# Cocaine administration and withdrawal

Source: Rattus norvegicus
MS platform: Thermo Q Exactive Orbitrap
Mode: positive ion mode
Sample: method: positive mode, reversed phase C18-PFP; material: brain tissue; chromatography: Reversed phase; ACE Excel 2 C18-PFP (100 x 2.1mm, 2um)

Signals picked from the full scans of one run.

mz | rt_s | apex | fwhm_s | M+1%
569.2 | 160 | 1.3e6 | 3 | -
853.2 | 160 | 2.3e5 | 2 | -
235.3 | 161 | 1.2e6 | 2 | 17
628.0 | 161 | 2.5e5 | 2 | -
784.6 | 161 | 2.1e5 | 2 | 26
751.7 | 162 | 1.9e5 | 2 | 14
564.0 | 163 | 5.7e5 | 2 | -
267.9 | 163 | 2.5e5 | 2 | 16
251.1 | 163 | 2.4e5 | 2 | 13
302.2 | 163 | 2.2e5 | 2 | 27
559.6 | 163 | 2.1e5 | 4 | -
362.0 | 164 | 3.9e6 | 3 | 17
364.0 | 164 | 1.3e6 | 2 | 16
200.1 | 164 | 4.1e7 | 2 | 10
398.7 | 164 | 1.1e6 | 2 | 31
400.7 | 164 | 6.5e5 | 2 | 27
154.1 | 164 | 2.5e5 | 2 | -
931.5 | 164 | 2.4e5 | 3 | 19
699.0 | 165 | 3.7e5 | 3 | -
559.4 | 165 | 2.8e5 | 4 | -
525.5 | 166 | 1.2e6 | 2 | 5
874.8 | 166 | 9.3e5 | 2 | 19
875.5 | 166 | 5.7e5 | 4 | 9
656.6 | 166 | 3.0e6 | 2 | -
503.0 | 167 | 1.9e5 | 4 | -
495.6 | 167 | 1.6e5 | 2 | -
245.1 | 168 | 2.5e5 | 2 | 18
539.1 | 168 | 5.2e5 | 2 | 25
550.4 | 168 | 5.0e5 | 2 | -
824.7 | 168 | 1.9e5 | 2 | 41
740.0 | 169 | 1.6e6 | 3 | -
592.2 | 169 | 1.3e6 | 3 | -
493.5 | 169 | 2.8e5 | 4 | -
985.8 | 169 | 2.6e5 | 3 | 79
970.4 | 170 | 5.8e5 | 2 | 9
388.2 | 170 | 4.3e5 | 2 | 20
492.1 | 170 | 1.7e5 | 3 | -
808.7 | 170 | 3.0e5 | 4 | -
166.1 | 170 | 1.7e5 | 9 | -
970.1 | 171 | 3.4e5 | 3 | -
509.9 | 171 | 5.1e5 | 3 | 9
679.4 | 171 | 3.7e5 | 3 | 22
377.2 | 173 | 5.0e6 | 2 | 21
752.6 | 173 | 3.2e5 | 2 | -
574.0 | 173 | 2.2e5 | 2 | -
846.3 | 173 | 1.9e5 | 2 | -
651.6 | 173 | 1.8e5 | 3 | -
546.9 | 173 | 1.6e5 | 2 | -
594.2 | 173 | 1.6e5 | 4 | -
592.5 | 174 | 1.2e6 | 2 | -
789.4 | 174 | 6.2e5 | 2 | 28
506.5 | 174 | 5.1e5 | 3 | -
674.7 | 174 | 3.4e5 | 3 | -
634.9 | 174 | 2.9e5 | 4 | 19
474.1 | 174 | 2.7e5 | 2 | -
506.0 | 174 | 2.3e5 | 2 | -
793.7 | 175 | 2.4e5 | 2 | -
973.1 | 175 | 7.3e5 | 3 | 4
811.0 | 175 | 4.3e5 | 3 | 17
793.1 | 175 | 3.3e5 | 2 | -
624.4 | 175 | 2.7e5 | 4 | -
665.6 | 175 | 2.4e5 | 2 | 57
676.3 | 175 | 2.2e5 | 3 | -
972.9 | 176 | 5.1e5 | 4 | 6
654.5 | 176 | 2.4e5 | 4 | -
540.9 | 176 | 2.0e5 | 3 | -
818.6 | 176 | 3.4e6 | 2 | -
655.1 | 176 | 2.5e6 | 2 | -
546.0 | 176 | 7.3e5 | 3 | 11
375.2 | 176 | 2.0e5 | 2 | 18
817.8 | 177 | 4.5e5 | 3 | -
642.0 | 177 | 3.8e5 | 3 | -
900.5 | 177 | 3.5e5 | 3 | -
244.1 | 177 | 9.0e6 | 2 | 15
246.1 | 177 | 8.1e6 | 2 | 11
513.8 | 177 | 2.4e5 | 2 | -
901.2 | 177 | 1.8e5 | 3 | 19
488.7 | 177 | 1.7e5 | 2 | -
877.4 | 177 | 1.9e6 | 3 | -
855.8 | 177 | 3.0e5 | 1 | 15
877.7 | 178 | 2.3e6 | 2 | -
876.9 | 178 | 2.5e5 | 2 | -
195.9 | 178 | 2.0e5 | 16 | -
749.7 | 178 | 1.9e5 | 2 | -
621.1 | 178 | 1.6e5 | 2 | 45
702.3 | 178 | 2.2e6 | 2 | -
585.4 | 178 | 5.5e5 | 4 | 26
432.3 | 178 | 4.0e5 | 2 | 24
649.1 | 178 | 3.2e5 | 3 | -
972.5 | 178 | 1.7e5 | 4 | -
918.1 | 178 | 1.6e5 | 4 | -
585.6 | 179 | 4.1e5 | 4 | 35
648.7 | 179 | 2.4e5 | 3 | -
734.6 | 179 | 1.6e5 | 3 | -
599.6 | 179 | 3.3e6 | 2 | -
479.8 | 179 | 6.1e5 | 2 | -
613.7 | 179 | 1.9e5 | 4 | -
612.6 | 179 | 1.6e5 | 4 | -
798.9 | 179 | 1.6e6 | 2 | -
723.9 | 179 | 2.3e5 | 2 | 29
851.1 | 179 | 2.0e5 | 3 | 31
800.2 | 179 | 1.8e5 | 4 | 52
591.6 | 179 | 1.7e5 | 3 | -
638.6 | 180 | 6.7e5 | 3 | -
850.7 | 180 | 3.0e5 | 3 | -
511.0 | 180 | 2.8e5 | 2 | 17
96.1 | 180 | 1.7e5 | 6 | -
910.3 | 180 | 7.9e5 | 2 | -
682.9 | 181 | 1.6e6 | 2 | -
592.2 | 181 | 1.7e5 | 2 | -
546.5 | 181 | 7.1e5 | 2 | 10
708.9 | 181 | 2.8e5 | 2 | -
600.7 | 181 | 2.2e5 | 3 | -
595.4 | 181 | 4.0e5 | 2 | -
596.1 | 182 | 3.2e6 | 3 | -
794.3 | 182 | 1.5e6 | 3 | -
477.0 | 182 | 5.3e5 | 3 | -
590.2 | 182 | 2.0e5 | 3 | -
794.7 | 182 | 1.1e6 | 4 | -
729.2 | 182 | 2.4e5 | 2 | -
754.0 | 183 | 3.9e5 | 3 | -
237.1 | 183 | 2.8e5 | 2 | 19
786.5 | 183 | 2.5e5 | 3 | 19
214.1 | 183 | 1.9e5 | 2 | 24
679.4 | 183 | 1.7e6 | 2 | -
543.7 | 183 | 6.6e5 | 3 | -
558.2 | 183 | 5.2e5 | 2 | 5
904.7 | 183 | 1.7e5 | 2 | -
754.5 | 183 | 1.3e6 | 2 | 11
543.8 | 183 | 5.7e5 | 4 | -
743.8 | 183 | 4.9e5 | 3 | 19
678.7 | 183 | 2.5e5 | 2 | -
603.8 | 184 | 7.2e5 | 2 | -
905.3 | 184 | 4.8e5 | 3 | -
767.6 | 184 | 1.0e6 | 2 | -
639.8 | 184 | 4.5e5 | 2 | -
641.3 | 184 | 2.5e5 | 3 | -
854.8 | 184 | 2.1e5 | 3 | -
771.0 | 185 | 1.0e6 | 2 | -
958.8 | 185 | 3.8e5 | 2 | -
767.0 | 185 | 3.0e5 | 2 | -
959.4 | 185 | 2.7e5 | 3 | -
718.9 | 185 | 1.8e5 | 2 | 71
736.1 | 186 | 3.9e5 | 2 | 21
476.3 | 186 | 3.6e5 | 2 | 23
589.1 | 186 | 2.0e5 | 2 | -
760.8 | 187 | 3.8e5 | 2 | -
609.5 | 187 | 1.3e6 | 2 | -
813.4 | 187 | 5.8e5 | 2 | -
651.0 | 187 | 2.7e5 | 2 | -
761.4 | 187 | 2.4e6 | 2 | -
608.8 | 187 | 2.0e5 | 2 | -
753.8 | 187 | 2.0e5 | 3 | -
733.2 | 187 | 2.0e5 | 2 | -
813.8 | 188 | 2.8e5 | 4 | 46
732.5 | 188 | 4.9e5 | 2 | -
586.3 | 188 | 2.6e5 | 3 | -
828.8 | 188 | 2.0e5 | 2 | 27
855.2 | 189 | 7.0e5 | 3 | -
160.2 | 189 | 3.8e5 | 2 | 18
376.1 | 189 | 2.2e5 | 2 | 30
234.1 | 189 | 3.5e6 | 2 | 13
217.1 | 189 | 2.0e6 | 2 | 12
684.4 | 189 | 1.0e6 | 2 | -
811.0 | 189 | 6.8e5 | 2 | -
139.2 | 189 | 5.5e5 | 2 | 11
727.1 | 189 | 3.3e5 | 3 | -
662.7 | 189 | 2.5e5 | 3 | -
570.5 | 189 | 2.5e5 | 2 | -
649.1 | 189 | 2.2e5 | 3 | -
267.1 | 189 | 2.0e5 | 2 | 21
824.1 | 189 | 1.8e5 | 3 | -
239.2 | 189 | 1.7e5 | 3 | -
758.0 | 190 | 2.7e6 | 3 | -
606.5 | 190 | 1.5e6 | 2 | -
662.4 | 190 | 3.9e5 | 3 | 48
757.2 | 190 | 1.7e5 | 3 | -
894.9 | 190 | 2.8e5 | 2 | 38
752.0 | 190 | 2.2e5 | 3 | -
716.2 | 191 | 3.0e5 | 3 | 32
719.7 | 191 | 2.2e5 | 2 | -
909.1 | 191 | 1.6e5 | 2 | -
959.4 | 191 | 2.8e5 | 3 | -
959.8 | 192 | 5.1e5 | 2 | -
720.2 | 192 | 4.7e5 | 2 | -
307.4 | 192 | 2.0e5 | 2 | 24
520.3 | 192 | 3.6e5 | 2 | 27
902.0 | 193 | 7.5e5 | 2 | -
721.9 | 193 | 7.3e5 | 3 | -
601.7 | 194 | 3.3e5 | 2 | -
815.7 | 194 | 1.7e5 | 2 | 30
762.9 | 195 | 2.7e5 | 2 | -
719.1 | 195 | 1.0e6 | 2 | -
898.7 | 195 | 9.1e5 | 2 | -
599.4 | 195 | 3.8e5 | 2 | 5
791.3 | 196 | 4.0e5 | 3 | -
633.1 | 196 | 2.8e5 | 3 | -
995.0 | 196 | 3.1e5 | 2 | -
791.0 | 196 | 3.0e5 | 2 | -
994.4 | 196 | 2.7e5 | 2 | -
